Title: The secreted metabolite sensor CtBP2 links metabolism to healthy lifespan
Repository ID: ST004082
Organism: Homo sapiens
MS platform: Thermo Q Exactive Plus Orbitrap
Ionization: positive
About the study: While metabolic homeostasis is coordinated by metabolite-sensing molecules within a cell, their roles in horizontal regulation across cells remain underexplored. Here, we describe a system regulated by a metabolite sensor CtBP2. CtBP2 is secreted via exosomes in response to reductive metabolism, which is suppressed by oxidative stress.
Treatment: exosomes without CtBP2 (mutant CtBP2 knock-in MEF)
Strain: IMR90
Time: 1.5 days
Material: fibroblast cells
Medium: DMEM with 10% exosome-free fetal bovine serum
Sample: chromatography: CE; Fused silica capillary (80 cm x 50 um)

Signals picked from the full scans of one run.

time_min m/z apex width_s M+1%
7.50 141.091 1.4e4 6 -
7.52 386.713 1.2e5 4 41
7.52 180.979 1.3e4 20 -
7.53 522.220 5.1e4 4 70
7.54 378.168 3.6e4 3 28
7.54 219.134 2.5e4 3 -
7.54 115.578 1.8e4 2 -
7.55 278.105 2.7e4 3 10
7.55 264.090 2.2e4 3 -
7.56 127.039 1.4e4 2 -
7.56 487.178 1.3e4 3 -
7.57 115.578 7.3e4 3 -
7.57 139.083 2.3e4 3 -
7.57 112.050 1.8e4 3 -
7.57 84.081 1.2e4 3 -
7.58 97.028 1.4e4 2 -
7.58 99.044 1.3e4 33 -
7.59 85.028 7.1e4 3 -
7.59 381.200 6.5e4 4 40
7.59 127.039 5.2e4 3 6
7.59 163.060 2.4e4 3 -
7.59 244.609 2.2e4 3 -
7.59 163.084 1.9e4 3 19
7.59 201.112 1.8e4 48 -
7.60 91.039 3.2e4 30 -
7.60 377.689 2.4e4 4 35
7.60 87.044 1.2e4 41 -
7.60 659.984 9.5e4 27 -
7.60 85.028 5.5e4 2 -
7.60 203.102 5.2e4 4 8
7.60 254.161 1.4e4 3 -
7.60 245.118 1.3e4 4 -
7.61 141.091 1.3e4 3 -
7.63 378.660 4.1e4 3 30
7.63 244.154 3.7e4 3 12
7.63 230.113 1.6e4 3 -
7.64 385.668 5.7e4 4 38
7.65 241.154 5.4e4 12 12
7.66 191.102 9.3e4 4 8
7.67 193.082 1.2e5 3 6
7.67 204.098 8.6e4 4 8
7.67 234.170 1.9e4 3 -
7.67 218.211 1.2e5 3 14
7.67 205.073 2.1e4 3 22
7.68 224.128 2.8e4 31 -
7.69 69.113 3.9e4 10 -
7.69 228.232 3.1e4 3 13
7.69 217.154 2.7e4 5 11
7.69 504.585 2.3e4 3 74
7.69 141.091 1.4e4 5 -
7.70 248.149 9.4e4 3 12
7.70 267.145 5.8e4 3 13
7.71 229.118 1.2e5 8 11
7.71 258.206 2.4e4 3 15
7.72 509.916 1.4e4 5 59
7.73 318.129 2.2e4 3 12
7.73 258.108 1.6e4 3 -
7.73 215.139 4.3e4 5 10
7.73 141.091 1.3e4 5 -
7.74 381.124 6.0e4 3 14
7.74 269.101 1.2e4 3 -
7.75 134.045 5.2e4 3 -
7.75 240.608 1.8e4 3 30
7.75 173.055 1.6e4 3 -
7.75 192.063 1.5e4 3 -
7.75 812.086 1.5e4 3 -
7.76 395.140 3.6e4 2 11
7.76 230.113 2.8e4 5 15
7.77 218.113 6.0e4 3 8
7.77 217.118 5.7e4 4 7
7.77 409.156 3.3e4 3 -
7.78 187.071 4.3e4 2 -
7.78 826.102 1.8e4 4 22
7.78 233.149 1.7e4 4 -
7.78 148.060 1.6e4 3 -
7.78 206.079 1.2e4 3 -
7.79 282.119 7.3e4 2 12
7.79 220.093 4.0e4 3 -
7.79 427.149 3.1e4 2 -
7.79 88.021 2.5e4 2 -
7.79 258.206 1.3e5 3 15
7.80 445.141 7.7e4 3 20
7.80 134.027 6.3e4 3 -
7.80 224.071 5.3e4 3 -
7.80 88.021 4.4e4 2 -
7.80 224.074 4.3e4 3 -
7.81 260.185 4.5e4 3 -
7.81 246.108 2.9e4 3 -
7.81 225.090 1.6e4 3 -
7.82 115.244 6.2e4 3 -
7.82 132.958 6.0e4 2 -
7.82 121.035 5.8e4 3 -
7.82 207.097 4.2e4 5 -
7.82 320.217 1.6e4 3 -
7.82 288.180 1.4e4 5 -
7.83 205.118 8.7e4 3 -
7.83 115.243 6.5e4 3 -
7.83 121.036 6.2e4 3 -
7.83 140.068 3.9e4 3 -
7.83 76.039 3.3e4 4 -
7.83 739.107 3.0e4 4 -
7.83 257.147 2.9e4 3 -
7.83 156.042 2.9e4 3 -
7.83 306.190 2.9e4 5 12
7.83 261.030 1.8e4 2 -
7.83 117.840 1.7e4 3 -
7.83 118.334 1.7e4 2 -
7.83 252.180 1.5e4 4 -
7.83 303.227 1.5e4 3 -
7.84 322.222 2.8e4 4 -
7.84 308.145 2.6e4 2 -
7.84 332.206 1.8e4 5 21
7.84 236.162 1.6e4 2 -
7.84 304.175 1.2e4 4 -
7.85 292.175 2.4e4 5 -
7.85 276.180 2.3e4 5 -
7.85 318.190 2.3e4 5 -
7.85 278.159 1.6e4 4 -
7.85 508.362 1.4e4 4 -
7.85 168.979 1.3e4 3 -
7.85 178.089 1.3e4 6 -
7.86 202.180 1.2e5 5 12
7.86 223.128 6.4e4 2 -
7.86 270.144 5.2e4 4 14
7.86 60.044 4.5e4 2 -
7.86 156.077 2.5e4 7 -
7.86 226.576 1.7e4 3 -
7.86 269.222 1.3e4 3 -
7.86 173.055 1.3e4 3 -
7.86 262.164 1.3e5 3 16
7.86 218.113 1.0e5 2 7
7.86 296.108 3.2e4 3 -
7.86 232.129 1.7e4 3 -
7.87 239.069 1.9e4 9 -
7.87 667.086 1.7e4 4 -
7.88 108.557 2.9e4 3 -
7.88 446.710 1.5e4 4 64
7.88 280.139 1.3e4 3 -
7.88 205.974 1.2e4 4 -
7.88 128.032 1.2e4 5 -
7.89 370.053 2.8e4 4 -
7.89 103.628 2.5e4 3 -
7.89 89.043 2.5e4 3 -
7.89 306.154 1.7e4 4 -
7.89 320.170 1.2e4 4 -
7.89 310.185 1.2e4 3 -
7.90 229.154 4.5e4 6 -
7.90 124.039 2.5e4 4 -
7.90 194.117 2.2e4 8 -
7.90 294.154 1.7e4 4 -
7.91 209.092 9.3e4 3 7
7.91 61.028 6.2e4 7 -
7.91 314.091 3.8e4 9 -
7.92 132.101 3.1e4 3 -
7.92 234.108 6.5e4 4 10
7.92 215.127 1.5e4 7 -
7.93 659.984 3.5e4 4 14
7.93 237.123 2.9e4 3 12
7.93 168.979 2.0e4 3 -
7.94 141.091 1.2e4 4 -
7.95 205.082 8.9e4 3 -
7.95 247.103 2.4e4 3 -
7.96 230.247 1.7e4 3 -
7.96 622.046 1.5e4 3 -
7.97 128.742 9.4e4 3 -
7.97 272.185 4.6e4 3 -
7.97 217.154 3.8e4 3 -
7.97 244.129 3.5e4 3 -
7.97 158.117 1.9e4 54 -
7.97 522.378 1.5e4 4 -
7.98 219.097 1.2e5 3 -
7.98 135.595 9.1e4 2 -
7.98 69.070 8.4e4 4 -
7.98 285.178 7.8e4 3 -
7.98 753.120 7.3e4 4 21
7.98 154.084 4.0e4 4 -
7.98 350.227 4.0e4 2 -
7.98 320.206 3.3e4 5 -
7.98 132.394 2.7e4 3 -
7.98 332.206 2.5e4 4 -
7.98 115.075 2.4e4 5 -
7.98 131.810 2.4e4 3 -
7.98 264.193 2.2e4 2 -
7.98 257.089 2.0e4 2 -
7.98 75.031 1.5e4 3 -
7.99 170.057 1.1e5 3 -
7.99 128.741 7.4e4 3 -
7.99 301.151 1.9e4 3 -
7.99 448.210 1.9e4 3 -
7.99 249.180 1.7e4 4 -
7.99 274.201 1.3e4 4 -
7.99 96.936 1.3e4 3 -
7.99 135.596 4.6e4 3 -
7.99 175.119 2.4e4 3 -
7.99 290.196 2.3e4 5 15
7.99 156.076 1.9e4 6 -
7.99 292.175 1.4e4 5 -
7.99 318.190 1.4e4 5 -
8.00 232.129 3.9e4 3 -
8.00 266.196 2.2e4 5 -
8.00 69.113 1.6e4 5 -
8.00 104.963 1.4e4 4 -
8.01 132.958 8.6e4 5 -
8.01 202.180 5.3e4 5 15
8.01 221.113 3.6e4 3 -
8.01 84.960 3.1e4 59 -
8.01 119.019 3.1e4 5 -
8.01 118.942 2.4e4 3 -
8.01 164.948 1.8e4 3 -
8.01 191.972 1.7e4 4 -
8.01 277.213 1.7e4 3 -
8.01 162.968 1.5e4 5 -
8.01 178.963 1.4e4 11 -
8.01 205.987 1.4e4 4 -
8.01 177.992 1.2e4 3 -
8.02 164.984 5.5e4 5 -
8.02 659.984 3.3e4 4 -
8.02 300.216 2.3e4 4 -
8.02 201.112 1.7e4 5 -
8.02 169.086 1.2e4 4 -
8.03 234.108 5.6e4 3 7
8.03 137.029 1.9e4 4 -
8.03 244.110 1.6e4 8 -
8.04 260.124 3.2e4 3 -
8.04 245.149 1.3e4 3 -
8.05 286.139 7.5e4 4 16
8.05 246.144 3.3e4 4 -
8.05 262.118 1.4e4 3 -
8.05 239.102 2.5e4 3 -
8.05 261.180 1.6e4 2 -
8.05 276.180 1.2e4 2 -
8.06 231.097 9.4e4 3 -
8.06 228.097 4.5e4 3 -
8.06 248.087 2.9e4 3 -
8.06 306.190 2.8e4 6 -
8.06 132.394 2.2e4 2 -
8.06 129.327 1.2e4 4 -
8.06 69.070 1.2e4 3 -
8.07 170.057 1.2e5 3 -
8.07 135.595 9.2e4 3 -
8.07 285.178 8.3e4 3 10
8.07 250.103 3.1e4 3 -
8.07 75.031 2.7e4 4 -
8.07 131.810 2.5e4 4 29
8.07 264.193 2.4e4 3 -
8.07 301.152 2.3e4 3 -
8.07 448.210 2.1e4 2 -
8.07 132.313 2.0e4 3 -
8.07 234.027 1.9e4 2 -
8.07 134.117 1.7e4 4 -
8.07 522.378 1.5e4 4 -
8.07 134.081 1.5e4 3 -
8.07 288.180 1.4e4 3 -
8.07 96.936 1.3e4 3 -
8.08 154.084 4.1e4 4 -
8.08 753.121 3.6e4 4 -
8.08 147.112 2.4e4 3 -
8.08 290.196 2.2e4 6 -
8.08 118.122 1.7e4 3 -
8.09 128.741 8.9e4 2 -
8.09 73.065 6.0e4 162 -
8.09 332.206 2.8e4 4 -
8.09 336.237 2.5e4 5 -
8.09 163.976 2.1e4 11 -
8.10 263.146 7.7e4 4 8
8.10 247.140 4.3e4 4 -
8.10 142.068 1.8e4 28 -
8.10 242.562 1.7e4 4 -
8.10 346.221 1.6e4 5 -
8.11 249.155 3.7e4 10 -
8.11 301.084 2.3e4 3 -
8.11 149.002 1.7e4 8 -
8.11 266.196 1.6e4 6 -
8.11 103.075 1.4e4 10 -
8.11 111.011 1.3e4 10 -
8.11 251.106 1.2e4 3 -
8.12 217.082 3.0e4 3 -
8.12 248.124 3.0e4 4 -
8.13 221.077 1.4e5 3 7
8.13 290.232 2.4e4 4 -
8.13 469.177 1.6e4 3 -
8.13 245.149 1.4e4 11 -
8.13 276.119 1.3e4 4 -
8.14 253.118 7.8e4 4 12
8.14 181.987 5.4e4 7 -
8.14 168.979 4.1e4 7 -
8.14 261.119 3.9e4 4 12
8.14 181.073 2.2e4 4 17
8.14 136.953 1.9e4 6 -
8.14 137.029 1.9e4 8 15
8.14 133.073 1.6e4 12 -
8.14 170.980 1.5e4 3 -
8.15 133.080 6.8e4 10 -
8.15 69.113 2.9e4 5 -
8.15 132.079 1.2e4 2 -
8.17 249.126 4.6e4 3 9
8.17 419.275 2.1e4 3 23
8.17 274.176 1.8e4 4 -
8.17 249.569 1.7e4 3 -
8.17 239.069 1.5e4 9 -
8.18 87.080 3.4e4 2 -
8.18 224.128 2.0e4 11 -
8.19 307.149 3.2e4 4 11
8.20 167.013 3.0e4 8 -
8.20 659.984 2.9e4 10 15
8.20 205.143 1.3e4 10 -
8.20 113.060 1.2e4 9 -
8.21 249.063 1.1e5 3 9
8.21 248.124 6.3e4 3 -
8.21 248.087 3.7e4 3 10
8.21 141.091 1.4e4 9 -
8.22 281.095 4.3e4 3 15
8.22 215.128 1.8e4 10 -
8.22 218.138 1.4e4 8 -
8.23 69.113 3.4e4 6 -
8.23 134.081 3.1e4 3 -
8.23 391.283 2.2e4 12 -
8.23 261.108 1.9e4 4 -
8.24 138.055 5.6e4 3 -
8.24 221.077 4.3e4 3 -
8.24 450.263 3.6e4 3 44
8.24 313.186 2.9e4 3 -
8.24 300.191 2.2e4 3 -
8.24 258.144 1.9e4 2 -
8.24 325.136 1.4e4 4 -
8.24 302.134 6.0e4 3 15
8.24 100.112 1.3e4 3 -
8.25 249.108 1.3e5 5 10
8.25 262.103 1.2e5 3 10
8.25 267.133 7.7e4 2 -
8.25 265.154 4.7e4 3 17
8.25 251.069 2.2e4 3 -
8.25 280.129 1.4e4 3 -
8.25 142.047 1.3e4 5 -
8.26 247.128 9.6e4 4 -
8.26 275.134 6.2e4 3 -
8.26 122.096 1.8e4 21 -
8.27 117.152 9.9e4 3 -
8.27 123.089 9.7e4 3 -
8.27 116.034 8.8e4 2 -
8.27 235.092 3.8e4 3 -
8.27 308.170 3.1e4 5 -
8.27 240.120 3.1e4 2 -
8.27 119.813 2.6e4 4 -
8.27 120.319 2.2e4 4 -
8.27 412.101 1.9e4 3 -
8.27 85.028 1.5e4 4 -
8.27 96.936 1.4e4 4 -
8.28 84.044 1.0e5 4 -
8.28 334.185 3.3e4 4 -
8.28 294.154 3.0e4 4 -
8.28 425.096 2.4e4 3 -
8.28 88.039 2.0e4 2 -
8.28 381.160 2.0e4 2 -
8.28 219.990 2.0e4 4 -
8.28 70.005 1.9e4 3 -
8.28 136.592 1.6e4 2 -
8.28 122.081 1.3e4 4 -
8.29 116.034 1.4e5 3 -
8.29 134.058 9.0e4 4 -
8.29 117.151 7.5e4 3 -
8.29 123.090 6.7e4 3 -
8.29 266.111 2.0e4 3 -
8.29 103.052 1.8e4 3 -
8.29 69.112 1.6e4 2 -
8.30 754.080 7.6e4 4 26
8.30 320.170 2.7e4 5 -
8.30 624.034 2.1e4 8 -
8.30 324.201 2.1e4 5 -
8.30 522.290 1.9e4 5 -
8.30 263.142 1.7e4 4 -
8.30 306.154 1.7e4 3 -
8.30 741.086 1.3e4 5 -
8.30 278.159 1.9e4 5 -
8.31 245.113 1.6e4 3 -
8.31 290.159 1.3e4 6 -
8.32 667.086 1.9e4 7 -
8.33 233.113 3.4e4 3 12
8.33 263.146 2.8e4 4 -
8.33 249.155 2.2e4 6 -
8.33 269.113 1.5e4 4 -
8.33 171.016 1.4e4 3 -
8.33 489.268 1.2e4 4 57
8.34 118.086 1.4e5 4 -
8.34 260.160 9.2e4 4 12
8.34 224.128 2.3e4 8 -
8.35 391.283 1.9e4 7 -
8.35 264.575 1.4e4 4 -
8.35 101.060 1.3e4 6 -
8.36 659.985 3.9e4 6 15
8.36 69.113 3.4e4 4 -
8.36 90.055 3.1e4 9 -
8.36 168.979 3.0e4 5 -
8.36 270.593 2.4e4 4 31
8.36 137.029 1.5e4 5 -
8.37 167.013 3.0e4 7 -
8.37 84.960 2.5e4 9 -
8.37 218.138 1.5e4 5 -
8.37 141.091 1.4e4 6 -
8.37 150.969 1.2e5 6 -
